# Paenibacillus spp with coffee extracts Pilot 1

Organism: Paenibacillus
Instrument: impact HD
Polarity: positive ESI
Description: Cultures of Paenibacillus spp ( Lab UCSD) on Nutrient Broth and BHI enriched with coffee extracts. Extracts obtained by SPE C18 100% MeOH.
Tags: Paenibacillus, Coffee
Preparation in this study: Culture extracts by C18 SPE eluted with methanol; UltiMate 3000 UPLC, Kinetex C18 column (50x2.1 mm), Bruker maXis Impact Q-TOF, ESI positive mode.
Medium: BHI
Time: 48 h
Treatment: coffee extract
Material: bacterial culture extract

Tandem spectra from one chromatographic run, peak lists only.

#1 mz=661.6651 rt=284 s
m/z	Intensity
70.0250	73
86.0606	62
110.0386	75
120.0491	177
129.0719	58
136.0444	56
147.0479	125
195.0902	62
227.0826	100
229.1346	57
235.0977	60
244.1115	805
245.1131	153
269.0919	91
278.1342	148
296.1449	108
341.1701	1000
342.1727	171
363.1672	61
367.2239	94
380.1653	68
395.2216	115
397.1548	112
485.2337	90
488.2481	58
526.2640	94
624.3102	59
632.8159	56

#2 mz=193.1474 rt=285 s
m/z	Intensity
80.0114	50
95.0253	48
107.0271	346
108.0351	803
109.0423	167
110.0387	86
121.0449	52
123.0121	37
134.0662	47
135.0626	312
136.0699	219
137.0766	34
138.0373	280
149.0795	90
150.0876	488
151.0955	1000
152.0988	64
178.1221	89
193.1471	482

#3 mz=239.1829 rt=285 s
m/z	Intensity
71.9121	60
84.0438	98
95.0512	106
98.9410	1000
110.0375	195
116.9546	299
134.9676	182
139.9733	52
152.9801	82

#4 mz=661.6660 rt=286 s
m/z	Intensity
70.0257	91
110.0372	72
120.0505	140
130.0199	64
147.0491	142
227.0826	75
235.1031	58
244.1106	796
245.1094	154
269.0899	127
278.1349	130
296.1458	96
341.1697	1000
342.1725	177
363.1751	91
367.2248	62
377.2073	61
380.1640	76
395.2198	91
397.1555	86
455.2318	65
471.2395	69
485.2368	133
485.7334	89
526.2609	63
533.7657	68
573.3107	83
632.8146	60

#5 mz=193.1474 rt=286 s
m/z	Intensity
80.0115	39
83.0236	43
95.0255	55
107.0272	292
108.0352	983
109.0422	196
110.0387	117
121.0453	54
123.0116	72
134.0666	47
135.0626	356
136.0700	236
137.0757	37
138.0372	413
149.0802	112
150.0878	551
151.0957	1000
152.0989	72
178.1222	80
193.1472	486

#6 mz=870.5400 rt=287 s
m/z	Intensity
70.0250	38
86.0600	237
155.0545	164
223.0882	43
297.2033	92
320.1479	1000
321.1518	169
325.2000	976
326.2044	172
410.2979	59
433.2369	99
438.2898	855
439.2930	221
440.2959	43
551.3793	150
552.3801	67

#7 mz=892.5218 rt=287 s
m/z	Intensity
70.0263	7
86.0598	7
155.0542	5
182.0924	6
229.1343	13
245.1093	7
263.1198	7
286.1648	7
320.1499	8
352.2529	5
383.2194	32
384.2211	7
438.2912	12
477.3017	7
568.3166	6
627.3495	9
745.4502	112
746.4524	50
747.4504	14
889.4902	7
892.5202	1000

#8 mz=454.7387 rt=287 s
m/z	Intensity
70.0237	117
84.0430	123
86.0590	69
103.0193	73
110.0381	210
116.0398	120
120.0489	626
121.0529	78
129.0732	131
130.9738	67
157.0690	60
183.1257	61
197.1083	81
217.1120	167
229.1360	76
235.1007	64
245.1131	62
290.1604	85
329.6840	123
330.1870	70
352.6876	667
353.1881	202
358.1943	114
358.7031	93
381.2002	1000
381.7003	588
382.2017	137
430.2504	71

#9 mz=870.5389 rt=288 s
m/z	Intensity
70.0253	56
86.0594	294
87.0621	34
155.0541	200
297.2036	113
298.2095	31
320.1476	996
321.1505	179
325.2001	1000
326.2040	199
410.2916	49
433.2379	134
438.2892	936
439.2935	255
440.2939	35
551.3775	180
552.3831	55

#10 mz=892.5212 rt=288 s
m/z	Intensity
70.0249	7
116.0372	10
118.8461	8
127.0607	8
183.1292	9
217.0996	8
226.0989	11
227.0822	12
229.1337	19
244.1113	20
245.1087	13
320.1508	20
341.1723	8
342.1292	10
360.1765	9
383.2185	68
384.2230	17
428.2106	9
439.2826	8
573.3544	13
627.3509	28
628.3681	16
745.4506	145
746.4548	80
747.4614	19
890.4562	9
890.4949	8
892.5200	1000

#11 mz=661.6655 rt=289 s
m/z	Intensity
101.0366	55
110.0381	76
120.0493	212
147.0485	90
195.0914	73
217.1143	69
227.0837	64
229.1336	61
235.1011	54
244.1109	754
245.1015	142
266.1054	49
269.0904	133
278.1329	155
296.1491	131
341.1711	1000
342.1739	136
363.1703	58
377.2083	62
380.1645	95
395.2205	139
397.1585	77
428.6908	60
485.2332	102
489.2354	51
526.2642	67
623.8137	51
632.8132	95

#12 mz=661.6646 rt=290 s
m/z	Intensity
70.0270	80
110.0383	68
120.0506	248
147.0499	105
217.1161	66
227.0852	96
244.1111	630
245.1125	181
252.0613	65
266.1181	69
269.0898	135
278.1363	128
296.1482	147
341.1703	1000
342.1719	245
363.1681	90
377.2093	65
380.1582	69
380.6657	82
395.2210	132
397.1561	109
485.2355	72
526.2644	81
533.7606	87
573.3193	65
624.3131	91
632.8264	69
633.3171	93

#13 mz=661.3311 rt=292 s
m/z	Intensity
70.0247	71
104.0196	75
120.0489	172
126.0253	80
147.0486	120
183.1262	92
227.0846	61
235.1002	72
244.1107	899
245.1132	140
269.0935	114
278.1349	111
296.1465	82
324.1407	71
341.1714	1000
342.1736	171
363.1687	95
367.2259	117
377.2045	104
380.1589	108
395.2211	109
397.1541	136
485.2315	141
485.7351	60
526.2625	89
623.8149	77
632.8185	87
633.3160	68

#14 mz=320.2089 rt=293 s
m/z	Intensity
84.0457	50
91.0193	50
103.0204	68
110.0388	57
120.0495	1000
121.0533	121
129.0713	53
131.0179	58
166.0616	123
209.1428	69
318.1967	41

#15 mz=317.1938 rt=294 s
m/z	Intensity
81.0324	46
83.0253	50
84.0434	136
86.0603	106
95.0247	47
95.0509	113
103.0202	59
104.0235	47
105.0374	47
110.0378	192
112.0537	67
120.0493	1000
129.0745	119
166.0587	167
202.0880	43
259.1009	61
292.9677	52
315.1674	50
317.1924	163

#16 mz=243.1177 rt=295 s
m/z	Intensity
71.9127	41
86.0593	45
95.0245	44
98.0236	51
98.9408	1000
108.0341	42
116.9539	460
120.0486	175
120.9457	59
124.0551	55
134.9673	214
135.0632	52
139.9729	70
150.0870	110
154.0451	146
155.0484	43
197.0826	87
198.0935	99
199.1002	140
241.1503	96
243.1194	48

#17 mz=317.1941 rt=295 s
m/z	Intensity
70.0259	114
72.0423	59
83.0227	50
84.0425	59
95.0496	50
98.9403	55
103.0187	48
109.0655	55
110.0382	243
120.0491	1000
121.0503	107
131.0552	52
166.0602	129
200.1286	55
225.0242	86
272.1159	149
315.1685	109
317.1941	307

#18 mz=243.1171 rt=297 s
m/z	Intensity
70.0238	45
84.0431	44
98.0260	109
98.9401	1000
108.0335	62
110.0367	45
116.9549	343
120.0488	116
134.9665	220
150.0892	154
152.9779	44
154.0463	111
157.0660	38
197.1688	41
198.0929	50
199.0992	147
241.1520	146

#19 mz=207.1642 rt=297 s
m/z	Intensity
94.0305	40
107.0266	38
109.0443	46
121.0452	606
122.0521	501
123.0604	94
125.0772	68
148.0831	38
149.0800	246
150.0876	157
164.1060	272
165.1129	1000
166.1149	82
192.1388	130
207.1642	559

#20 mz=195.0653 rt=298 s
m/z	Intensity
83.0229	86
110.0384	265
123.0122	164
138.0375	1000
139.0400	56
151.0952	33
195.0646	258

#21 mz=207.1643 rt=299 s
m/z	Intensity
82.0171	41
94.0284	34
95.0261	34
98.0245	57
107.0251	40
109.0438	45
110.0369	45
114.0592	45
121.0449	762
122.0524	588
123.0568	122
125.0764	179
132.0511	38
135.0609	63
146.0322	41
148.0674	37
149.0809	260
150.0879	159
151.0963	37
164.1047	401
165.1133	1000
166.1148	72
167.0928	100
190.1348	39
192.1387	95
207.1636	636

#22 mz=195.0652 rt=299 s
m/z	Intensity
83.0233	80
108.0351	33
109.0065	50
110.0387	285
123.0120	155
138.0372	1000
139.0410	45
195.0649	276

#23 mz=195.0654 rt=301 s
m/z	Intensity
83.0230	94
109.0067	48
110.0386	264
123.0118	155
138.0374	1000
139.0399	39
195.0654	304

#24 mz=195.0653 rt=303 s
m/z	Intensity
83.0238	83
109.0069	42
110.0387	272
123.0116	141
138.0373	1000
139.0396	54
195.0648	283

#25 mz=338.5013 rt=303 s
m/z	Intensity
70.0251	265
84.0434	271
86.0230	82
98.9427	69
104.9597	58
110.0393	1000
111.0402	88
116.0355	61
120.0502	242
122.0659	61
129.0710	235
130.0560	173
139.0954	107
147.0850	318
155.0670	57
168.0860	78
211.0879	65
217.1167	116
226.1086	84
235.1086	61
240.1114	61
244.1484	396
245.1511	104
248.1342	75
266.1463	109
274.9583	67
292.9712	84
313.1729	60

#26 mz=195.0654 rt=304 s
m/z	Intensity
83.0231	74
109.0075	39
110.0383	269
123.0117	186
138.0372	1000
139.0406	45
195.0652	239

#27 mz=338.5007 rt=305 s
m/z	Intensity
70.0255	292
84.0430	179
86.0592	62
93.0092	62
98.9408	62
104.9574	108
110.0384	1000
111.0416	101
116.0386	120
120.0494	164
122.0643	79
129.0723	294
130.0561	232
142.0926	64
147.0854	112
148.9850	60
155.0654	68
167.0935	67
170.0388	66
186.9744	60
211.0835	79
217.1107	125
226.1355	73
231.1062	81
240.1114	95
244.1477	340
249.1180	62
266.1452	73

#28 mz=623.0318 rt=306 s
m/z	Intensity
125.9625	38
269.9208	51
287.9347	46
289.9290	74
290.9144	50
291.9234	44
309.9374	40
311.9341	43
329.9471	48
331.9415	140
333.9375	44
351.9491	95
352.9344	48
373.9527	53
391.9668	43
393.9618	257
413.9694	136
415.9653	128
455.9803	233
457.9767	57
475.9885	216
477.9851	372
478.9814	40
540.0036	1000
541.0070	99
558.0146	320
559.0202	44
623.0317	921

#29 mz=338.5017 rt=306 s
m/z	Intensity
70.0253	216
84.0070	98
84.0435	156
98.9428	57
104.9587	90
110.0382	1000
111.0426	86
120.0495	192
121.0090	61
129.0715	263
130.0570	95
136.0474	86
137.0754	55
147.0858	214
155.0662	71
175.0784	64
183.1317	57
184.0844	53
217.1140	120
225.1228	299
244.1450	153
248.1349	63
249.1177	57
266.1462	155
274.9617	79
292.9778	76
313.1724	107
331.1066	64

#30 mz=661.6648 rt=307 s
m/z	Intensity
104.0188	72
110.0372	68
120.0501	125
147.0477	147
226.1005	60
244.1103	871
245.1146	144
252.1141	60
266.1082	80
269.0887	162
278.1311	154
296.1494	98
341.1707	1000
342.1719	202
343.1759	65
363.1669	68
380.1587	139
381.1612	65
395.2193	112
397.1515	145
485.2373	73
486.2393	80
488.2436	88
526.2589	77
623.8093	103
624.3151	109
632.8112	98
658.3628	106

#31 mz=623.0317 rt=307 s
m/z	Intensity
125.9613	52
245.9192	37
269.9205	67
274.9185	37
287.9340	50
289.9292	96
290.9142	42
291.9263	49
329.9456	37
331.9415	141
349.9536	37
351.9502	88
353.9440	59
373.9537	48
393.9612	253
395.9592	42
411.9735	40
413.9708	156
415.9652	140
455.9802	206
457.9764	63
475.9881	262
477.9843	373
478.9849	46
540.0032	1000
541.0051	88
558.0156	311
623.0316	755

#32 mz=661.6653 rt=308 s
m/z	Intensity
70.0253	102
120.0499	173
147.0473	100
169.0703	69
183.1254	88
199.0849	83
217.1091	69
227.0854	84
235.1021	77
244.1115	965
245.0979	194
269.0909	191
278.1366	65
296.1478	128
341.1701	1000
342.1692	175
344.1702	79
363.1661	129
367.2221	79
377.2074	86
380.1591	113
395.2192	217
397.1588	117
485.2271	90
485.7328	86
533.7610	111
623.8046	123
633.3189	77

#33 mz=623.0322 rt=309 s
m/z	Intensity
125.9609	45
269.9207	47
274.9178	38
289.9297	86
290.9122	39
291.9240	41
311.9378	33
329.9485	37
331.9426	149
333.9361	40
349.9546	33
351.9496	104
353.9463	66
373.9535	50
393.9622	293
395.9586	43
413.9692	167
415.9653	128
455.9816	216
457.9781	81
475.9895	244
477.9846	403
478.9818	38
540.0033	1000
541.0045	99
558.0145	339
559.0211	34
623.0324	836

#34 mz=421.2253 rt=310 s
m/z	Intensity
70.0269	54
84.0438	87
86.0591	61
110.0371	169
120.0510	51
127.0566	47
128.9222	56
129.0712	96
130.9732	62
146.9537	555
147.9602	58
155.0522	93
203.0229	164
204.0264	61
221.0345	550
231.1002	65
241.1632	54
321.1310	933
322.1351	227
339.1564	45
419.1770	293
421.2258	1000

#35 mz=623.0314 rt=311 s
m/z	Intensity
125.9606	53
269.9201	72
287.9343	60
289.9288	92
290.9137	62
291.9245	53
309.9391	41
329.9467	57
331.9431	162
333.9381	44
351.9497	104
352.9322	44
353.9453	52
373.9555	50
393.9620	293
395.9582	64
413.9702	183
415.9659	149
455.9818	223
457.9795	78
475.9890	233
477.9848	403
478.9830	41
540.0038	1000
541.0049	91
558.0146	342
559.0168	41
623.0318	851

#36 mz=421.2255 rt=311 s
m/z	Intensity
70.0254	73
104.9564	58
110.0383	153
116.0402	56
120.0502	119
129.0695	81
136.0458	51
146.9539	786
203.0201	174
204.0292	52
221.0351	598
223.1369	52
276.9299	52
307.0603	51
321.1302	882
322.1346	140
341.1934	56
359.2007	64
419.1755	78
421.2260	1000

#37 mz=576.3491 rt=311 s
m/z	Intensity
70.0255	132
86.0591	79
110.0386	552
111.0408	44
116.0385	143
138.0378	61
166.0374	41
178.1104	264
183.1250	767
184.1297	114
206.1087	38
211.1233	711
212.1276	159
217.1017	65
223.1358	1000
224.1393	135
229.1359	84
235.0998	35
249.0769	37
251.1321	758
252.1365	152
324.2156	39
326.1947	332
327.1956	47
439.2874	45
461.2808	51
573.3113	50
576.3516	102

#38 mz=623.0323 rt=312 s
m/z	Intensity
125.9615	43
269.9207	56
274.9148	43
287.9332	64
289.9287	78
290.9123	41
291.9248	37
311.9358	45
329.9455	56
331.9424	146
333.9350	47
351.9489	105
353.9469	47
371.9590	36
373.9557	38
393.9622	243
395.9582	42
413.9697	165
415.9649	134
455.9818	205
457.9774	71
475.9895	240
477.9837	378
478.9836	48
540.0035	1000
541.0058	94
558.0151	329
623.0314	804

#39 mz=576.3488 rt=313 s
m/z	Intensity
70.0265	69
86.0598	35
110.0393	496
111.0410	45
116.0387	210
138.0371	99
178.1100	254
179.1122	32
183.1258	711
184.1318	68
206.1056	44
211.1230	564
212.1259	82
223.1352	1000
224.1404	89
229.1357	167
234.1033	31
235.1030	60
245.1118	35
251.1323	606
252.1332	97
314.1548	53
326.1965	147
327.1977	86
330.1798	40
363.1625	37
461.2778	52
576.3471	36

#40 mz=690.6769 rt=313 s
m/z	Intensity
120.0499	211
195.0920	210
212.1167	133
216.0759	147
226.0997	258
229.1332	222
234.0879	110
269.0913	198
296.1485	209
314.1233	140
323.1591	304
331.1502	448
363.1680	115
380.1606	120
395.2209	202
397.1579	187
410.1981	119
428.2066	1000
429.2071	293
471.2370	134
485.2359	120
526.2668	110
533.7615	137
632.8177	161
633.3107	126
673.3450	242
682.3480	152
687.4067	134

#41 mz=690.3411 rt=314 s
m/z	Intensity
120.0501	300
195.0901	138
212.1199	193
216.0773	122
217.0620	154
226.0968	225
229.1364	292
269.0927	276
278.1364	141
296.1441	126
314.1229	133
323.1609	386
331.1482	500
367.2275	136
380.1611	167
397.1541	202
428.2054	1000
429.2059	158
485.2295	162
526.2665	166
533.7610	151
623.8164	126
632.8133	144
673.3450	276
682.3532	218
682.8557	216
683.3439	125
687.4039	193

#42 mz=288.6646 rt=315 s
m/z	Intensity
70.0249	173
86.0607	33
93.0111	40
110.0388	1000
111.0411	59
116.0390	292
138.0375	48
178.1098	488
181.0832	32
206.1066	89
223.1344	534
224.1368	97
233.1239	30
234.1050	34
251.1320	286
252.1361	52

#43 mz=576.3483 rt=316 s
m/z	Intensity
70.0261	90
86.0598	58
110.0384	501
111.0412	45
116.0390	105
129.0734	40
138.0371	91
178.1090	252
183.1260	704
184.1292	59
195.0647	44
206.1071	100
211.1224	729
212.1252	66
217.0998	64
223.1355	1000
224.1350	70
229.1356	130
235.1031	63
251.1317	691
252.1349	121
301.1315	57
314.1570	58
326.1960	204
327.1971	57
363.1632	46
461.2841	59
576.3489	76

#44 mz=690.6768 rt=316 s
m/z	Intensity
101.0363	107
120.0500	170
195.0904	133
212.1157	199
216.0778	106
226.0980	251
229.1360	212
269.0908	285
278.1341	99
296.1438	96
323.1606	214
331.1508	487
380.6617	103
395.2258	132
397.1583	182
410.1954	120
411.1882	99
428.2062	1000
429.2075	247
485.2297	209
485.7371	145
526.2657	123
533.7659	157
623.8096	138
673.3417	277
673.8443	94
682.3563	146
687.3896	96

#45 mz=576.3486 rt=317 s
m/z	Intensity
70.0259	105
110.0385	384
111.0418	47
116.0393	151
120.0487	44
138.0376	188
171.0500	51
178.1096	288
183.1254	639
184.1261	75
195.0669	36
206.1046	47
211.1235	627
212.1259	114
217.1030	58
223.1353	1000
224.1363	153
229.1359	127
251.1327	590
252.1369	127
253.1396	47
266.1099	36
301.1260	191
326.1949	227
327.1965	52
363.1665	37
461.2828	77
576.3516	65

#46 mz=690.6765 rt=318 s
m/z	Intensity
120.0511	141
195.0902	202
212.1168	119
217.0646	95
226.0981	258
229.1358	278
269.0916	161
296.1476	128
314.1185	208
323.1578	369
331.1483	424
341.1714	100
363.1694	131
380.1653	135
380.6656	99
395.2199	115
397.1586	207
428.2095	1000
429.2077	248
485.2339	175
485.7384	116
526.2695	132
624.3043	120
632.8090	133
673.3405	199
682.3511	222
683.3589	108
687.4023	115

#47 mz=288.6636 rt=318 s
m/z	Intensity
70.0250	162
83.0235	31
86.0601	144
93.0107	37
110.0386	1000
111.0415	62
116.0388	389
138.0383	77
178.1095	465
179.1129	43
183.1236	31
206.1045	46
223.1352	609
224.1378	78
251.1317	272
252.1350	39
286.2934	47

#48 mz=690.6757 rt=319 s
m/z	Intensity
70.0256	94
120.0503	212
183.1270	128
212.1158	132
226.0973	142
229.1346	149
269.0897	256
278.1367	120
295.1628	128
296.1497	167
315.1233	100
323.1601	377
331.1489	394
367.2239	140
380.1642	196
380.6642	106
395.2211	93
397.1551	214
428.2077	1000
429.2067	326
485.2318	217
526.2687	115
632.8118	110
633.3220	94
673.3486	161
682.8554	187
683.3517	108
687.4058	105

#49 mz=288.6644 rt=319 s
m/z	Intensity
70.0256	250
84.0428	38
86.0606	121
87.0632	34
93.0085	48
95.0252	48
110.0388	1000
111.0381	77
116.0386	393
138.0371	80
178.1099	544
179.1115	82
181.0834	39
206.1055	94
223.1354	612
224.1391	64
251.1333	242
252.1374	33
286.2919	63

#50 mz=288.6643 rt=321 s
m/z	Intensity
70.0257	244
84.0433	30
86.0575	48
110.0387	1000
111.0425	37
115.0548	31
116.0382	289
138.0370	55
178.1092	404
179.1132	79
206.1103	63
223.1356	628
224.1376	94
251.1316	250
252.1330	35

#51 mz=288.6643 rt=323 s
m/z	Intensity
70.0256	246
83.0225	32
86.0606	127
95.0250	65
110.0386	1000
111.0407	69
116.0388	301
117.0417	37
138.0389	55
155.0663	50
178.1098	479
179.1109	31
183.1246	40
206.1082	77
207.1067	37
223.1353	700
224.1393	94
234.1020	37
251.1329	238
252.1346	42
